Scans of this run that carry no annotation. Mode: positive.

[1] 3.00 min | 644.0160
strong (>30%): 644.0148
medium (5-30%): 199.0768 217.1021 269.1533 337.0749 341.2246 389.0903 407.0652 418.0480 448.2395 469.9303 472.9354 477.4333 482.0519 490.2418 492.9969 501.9890 524.2705 542.9758 552.8568 566.3998 594.6074

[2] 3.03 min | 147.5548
strong (>30%): 105.0334
medium (5-30%): 74.9763 79.0169 104.0426 124.0130 124.9773 129.9772 142.0271

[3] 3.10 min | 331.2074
strong (>30%): 149.0598 331.2095
medium (5-30%): 150.0636
weak (<5%): 295.1914 329.1875

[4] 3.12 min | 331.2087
strong (>30%): 149.0594 331.2083
medium (5-30%): 150.0626
weak (<5%): 329.1927

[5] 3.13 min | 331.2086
strong (>30%): 149.0599 331.2082
medium (5-30%): 150.0646 329.1961
weak (<5%): 105.0331 201.0350

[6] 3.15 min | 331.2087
strong (>30%): 149.0594 331.2100
medium (5-30%): 329.1978
weak (<5%): 105.0344 149.0333 150.0648

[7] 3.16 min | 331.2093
strong (>30%): 149.0591 331.2077
medium (5-30%): 105.0331 150.0655 329.1952

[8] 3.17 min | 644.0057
strong (>30%): 644.0104
medium (5-30%): 313.0472 315.8433 329.0212 337.1013 338.1052 351.0037 368.4435 410.0595 428.8109 437.2579 466.0430 502.9137 518.0176 525.3152 544.1571 549.3806 557.6420 567.9503 618.8754 641.0328 641.1443

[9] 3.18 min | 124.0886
strong (>30%): 124.0867
medium (5-30%): 123.0783 123.0956 124.0374

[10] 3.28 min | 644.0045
strong (>30%): 333.0634 337.1054
medium (5-30%): 311.0867 334.0636 335.0776 338.1084 365.1331 555.9253 571.0948 577.0594 644.0097
weak (<5%): 329.0170 332.1732 351.1876 507.0568 534.0124 582.7170

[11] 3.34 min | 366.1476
strong (>30%): 89.0576 118.0665 136.0636 155.9643 183.1103 184.0192 192.9573 194.9460 205.0179 230.1181 254.9144 269.0171 307.1558 309.0808 315.2289 319.0392 326.8886 326.9737 342.0040 347.1057 357.2246 359.2325

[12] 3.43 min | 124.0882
strong (>30%): 124.0863
medium (5-30%): 117.9596
weak (<5%): 113.9633

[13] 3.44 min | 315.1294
strong (>30%): 149.0593
medium (5-30%): 105.0338 150.0623

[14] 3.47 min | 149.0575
strong (>30%): 105.0331 149.0593
medium (5-30%): 77.0420
weak (<5%): 98.9983 104.0126 122.0175

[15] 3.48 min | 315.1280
strong (>30%): 149.0595
medium (5-30%): 105.0332 150.0648

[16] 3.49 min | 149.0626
strong (>30%): 149.0587
medium (5-30%): 84.9613 105.0323 106.0363
weak (<5%): 85.0241 95.0488 99.0037 130.0853

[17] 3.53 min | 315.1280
strong (>30%): 149.0594
medium (5-30%): 105.0329 150.0627

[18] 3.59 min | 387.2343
strong (>30%): 387.2292
medium (5-30%): 97.9918 118.0951 149.0436 150.0267 168.9465 195.0896 195.1414 197.0087 197.0278 204.9807 219.0145 225.0567 249.0310 285.0681 287.0649 298.1815 300.0559 318.1401 331.1193 349.0662 360.0552

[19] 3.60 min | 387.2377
strong (>30%): 387.2348
medium (5-30%): 95.0877 139.0704 149.0606 156.1336 177.1109 188.9486 189.0195 192.9622 197.0139 210.9569 233.0674 297.0536 301.0095 303.1929 304.1230 312.3526 314.0414 349.0692 356.0233 363.9026 371.0725

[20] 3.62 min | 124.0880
strong (>30%): 124.0862
medium (5-30%): 80.9946

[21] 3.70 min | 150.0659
strong (>30%): 105.0327 150.0674
medium (5-30%): 80.9906 90.9734 109.0994 122.0161 135.0169 135.9937 138.0054 140.9221 140.9507 146.0093

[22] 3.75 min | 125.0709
strong (>30%): 83.0636 84.9595
medium (5-30%): 80.0476 84.0558 102.9632 123.0530

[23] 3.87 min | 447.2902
strong (>30%): 105.0469 145.1044 151.1430 176.9993 197.0704 263.0816 280.0259 285.1022 312.2791 313.1324 328.0812 328.1592 329.0560 335.0882 359.1759 365.9922 397.0896 407.0641 419.3058 429.1558 445.1658 445.2104

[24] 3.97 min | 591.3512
strong (>30%): 278.1924 279.1935
medium (5-30%): 85.0291 165.0702 173.0289 190.0848 191.0790 197.0131 233.1276 278.1658 285.8668 288.0348 343.1769 347.9635 426.3014 456.9878 466.2329 515.0162 527.9169 532.0894 563.3582 589.3339

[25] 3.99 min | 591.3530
strong (>30%): 278.1892
medium (5-30%): 175.1000 202.0779 207.0305 224.0282 233.1317 234.1305 279.1926 315.0663 331.0115 352.1160 370.8915 396.9349 445.0937 453.8667 464.2171 465.9247 472.9726 491.5195 501.8005 569.0487 589.2966

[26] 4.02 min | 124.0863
strong (>30%): 124.0864
medium (5-30%): 101.9493

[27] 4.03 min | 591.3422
strong (>30%): 278.1901
medium (5-30%): 206.1025 233.1280 279.1945 283.0760 337.1051 343.1761 469.1282 471.1802 483.4209
weak (<5%): 178.9771 212.0880 301.0092 305.0252 345.0821 358.8510 446.2187 567.0132 584.0227

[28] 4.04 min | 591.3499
strong (>30%): 278.1926
medium (5-30%): 84.0789 112.1147 127.0025 155.0870 159.9989 169.0212 191.0885 203.0827 205.1122 225.0692 233.1353 279.1871 281.1401 289.2088 308.8726 337.1291 387.8649 409.8822 410.9003 513.5147 526.8466

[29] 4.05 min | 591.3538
strong (>30%): 278.1893
medium (5-30%): 155.0863 191.0858 205.0994 233.1330 278.0649 279.1984 297.9752 409.0742 443.9914 465.2249
weak (<5%): 300.9641 318.8589 347.2174 370.0567 410.0607 428.0150 481.9839 501.4456 541.9803

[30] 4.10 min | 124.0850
strong (>30%): 124.0866
medium (5-30%): 97.0761
weak (<5%): 84.0485

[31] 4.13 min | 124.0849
strong (>30%): 124.0850
medium (5-30%): 84.0441 84.9603 107.0603 116.9695

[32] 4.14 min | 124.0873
strong (>30%): 124.0871
weak (<5%): 104.0148

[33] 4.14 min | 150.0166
strong (>30%): 105.0360 106.0077 106.0354 107.0223 125.0305
medium (5-30%): 77.0221 95.0449 97.9891 124.0379 133.0443 134.0915 150.0128

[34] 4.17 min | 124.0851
strong (>30%): 124.0866
medium (5-30%): 84.9574 109.0060

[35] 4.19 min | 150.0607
strong (>30%): 105.0340 150.0622
medium (5-30%): 95.0851 123.0774 129.0042 131.9717 144.9862

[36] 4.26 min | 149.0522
strong (>30%): 105.0339
medium (5-30%): 83.0213 111.0236 124.9682 128.0184 130.0887 132.0033

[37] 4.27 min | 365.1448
strong (>30%): 120.0676 123.0737 154.9320 161.0295 185.0227 197.9827 212.9855 215.0221 232.1182 233.0829 234.9173 263.2323 279.0873 286.0450 291.1526 309.9159 315.1291 321.0065 327.7014 359.0285 363.1687 363.2242

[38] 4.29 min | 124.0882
strong (>30%): 124.0882
medium (5-30%): 84.9623 88.0158

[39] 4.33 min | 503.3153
strong (>30%): 503.3196
medium (5-30%): 159.0312 160.0780 175.1412 179.0038 192.9650 195.9410 238.0420 257.0314 337.1047 341.2579 342.0598 343.8845 383.9992 387.2981 405.1027 423.9768 440.0882 465.9143 485.2065 485.3263 493.0065

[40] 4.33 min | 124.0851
strong (>30%): 124.0864
medium (5-30%): 112.0421
weak (<5%): 116.9694

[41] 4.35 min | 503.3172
strong (>30%): 503.3179
medium (5-30%): 135.0068 149.0590 169.1147 245.0878 316.9927 325.0265 356.8407 395.3626 408.0107 415.8655 419.4347 432.0121 436.9811 442.2581 446.2893 447.0228 459.0228 460.5359 463.4337 468.9418 486.0722

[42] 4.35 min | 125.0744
strong (>30%): 84.9574 102.9699 107.0601 108.0453 120.9799

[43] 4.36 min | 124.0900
strong (>30%): 124.0868
medium (5-30%): 84.9610 107.0629
weak (<5%): 101.0194

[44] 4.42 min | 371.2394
strong (>30%): 371.2425
medium (5-30%): 105.0343 141.0232 149.0566 185.0747 206.0312 234.0376 247.0345 250.9696 289.0102 300.0391 317.9929 322.0752 329.2058 332.8915 337.2233 338.7453 339.0008 349.0041 349.0428 356.1844 369.2498

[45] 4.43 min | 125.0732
strong (>30%): 84.9588 125.0754
medium (5-30%): 81.0605 83.0699 85.0406 108.0434 111.9891 119.0231 122.0334

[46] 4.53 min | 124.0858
strong (>30%): 124.0864
medium (5-30%): 91.9528
weak (<5%): 107.0533

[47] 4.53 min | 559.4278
strong (>30%): 117.0916 125.0560 175.1367 230.0579 234.0166 263.9654 280.1197 285.0709 337.1064 337.2177 344.7881 462.2922 469.9048 499.0443 505.5455 524.9644 541.3945 542.4005
medium (5-30%): 198.0506 284.9057 453.2546 537.0844

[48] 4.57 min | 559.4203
strong (>30%): 117.0896 175.1323 233.1738 541.3952 542.3729
medium (5-30%): 107.0317 157.1215 173.1175 183.1736 253.1073 291.2236 338.0926 378.9663 408.0655 427.0227 449.9518 456.0719 458.2336 470.7286 474.4924 510.0606 559.4272

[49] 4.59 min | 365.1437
strong (>30%): 88.0479 99.0812 119.0449 134.9238 140.0367 141.0647 158.9149 177.0890 197.0059 221.1160 243.0332 263.0844 289.9907 294.8793 312.9848 335.1848 337.1617 343.1591 354.1307 363.0771 363.1500 363.2220

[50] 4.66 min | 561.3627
strong (>30%): 561.3601
medium (5-30%): 160.9946 192.0029 206.1198 237.0920 239.9864 270.8354 334.8883 337.1035 347.8686 365.1428 386.0621 389.8490 404.7749 417.0971 425.9367 442.1418 457.0078 461.1266 479.0112 485.0150 559.4241

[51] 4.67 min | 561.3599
strong (>30%): 561.3584
medium (5-30%): 101.0580 135.0027 136.0754 143.0123 161.0055 188.0409 209.0061 214.0567 296.1938 354.8907 364.8312 366.0150 381.8822 399.0779 407.0616 408.0818 472.4863 476.4136 487.3259 523.0005 541.4149

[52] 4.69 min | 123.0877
strong (>30%): 83.0618 118.0080

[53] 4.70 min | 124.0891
strong (>30%): 124.0863
medium (5-30%): 99.9498

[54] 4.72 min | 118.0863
strong (>30%): 118.0855
weak (<5%): 107.0308

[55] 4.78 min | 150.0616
strong (>30%): 105.0319 138.0312
medium (5-30%): 118.9824

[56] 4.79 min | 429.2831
strong (>30%): 429.2824
medium (5-30%): 99.0472 137.0821 149.0589 220.9845 226.9503 245.0149 258.9977 285.0020 305.6708 333.0042 343.4206 356.9752 362.9895 367.0189 380.1069 393.9996 395.7798 407.0491 411.5034 415.4029 418.3857

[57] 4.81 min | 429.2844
strong (>30%): 429.2823
medium (5-30%): 85.0751 118.0658 149.0598 164.0793 186.9184 187.9824 197.9480 201.0255 243.0584 246.9209 256.9906 309.0999 327.0813 334.1647 341.1636 343.1726 374.8918 375.1682 387.2359 389.2321 402.0817

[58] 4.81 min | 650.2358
strong (>30%): 336.1212 337.1072
medium (5-30%): 338.1153

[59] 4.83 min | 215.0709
strong (>30%): 184.1122 204.0661 212.1109 215.0703
medium (5-30%): 85.0003 85.0300 91.0567 111.1187 113.9680 139.0248 140.9995 149.9352 161.1279 168.0838 173.0807 175.0965 176.9349 185.1082 195.0624 206.0608 212.0798 213.1133

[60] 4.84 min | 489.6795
strong (>30%): 268.0970 342.1183 489.6795
medium (5-30%): 184.1129 212.1068 269.1010 298.0765 314.0874 316.0864 319.0991 328.1027 333.1140 334.0973 343.1192 388.1067
weak (<5%): 280.0644 286.1073 317.0891 329.1065 335.1010

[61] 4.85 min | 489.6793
strong (>30%): 268.0971 342.1181 489.6798
medium (5-30%): 184.1116 212.1081 269.1007 298.0756 314.0868 316.0854 319.0979 328.1023 333.1131 334.0973 343.1198 388.1075
weak (<5%): 280.0660 286.1052 317.0874 335.1013

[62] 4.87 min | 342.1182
strong (>30%): 163.0749 268.0984 316.0867 334.0962 342.1161
medium (5-30%): 85.0340 105.0333 128.0659 184.1094 212.1064 218.1177 269.1000 298.0719 305.0811 314.0857 317.0192 319.8222 328.0998 329.1058 333.1065 333.9712 340.1333

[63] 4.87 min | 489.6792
strong (>30%): 268.0973 342.1176 489.6805
medium (5-30%): 184.1118 212.1058 269.1003 298.0738 314.0896 316.0848 319.0989 328.1022 333.1126 334.0966 343.1179
weak (<5%): 280.0646 305.0908 317.0949 329.1047 335.1055 388.1069

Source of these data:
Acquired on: impact
Run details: method: C18 reverse phase, ESI positive, Maxis Impact HD; run type: standard
Study: Malawi Legume Study
Tags: Stool, metabolomics
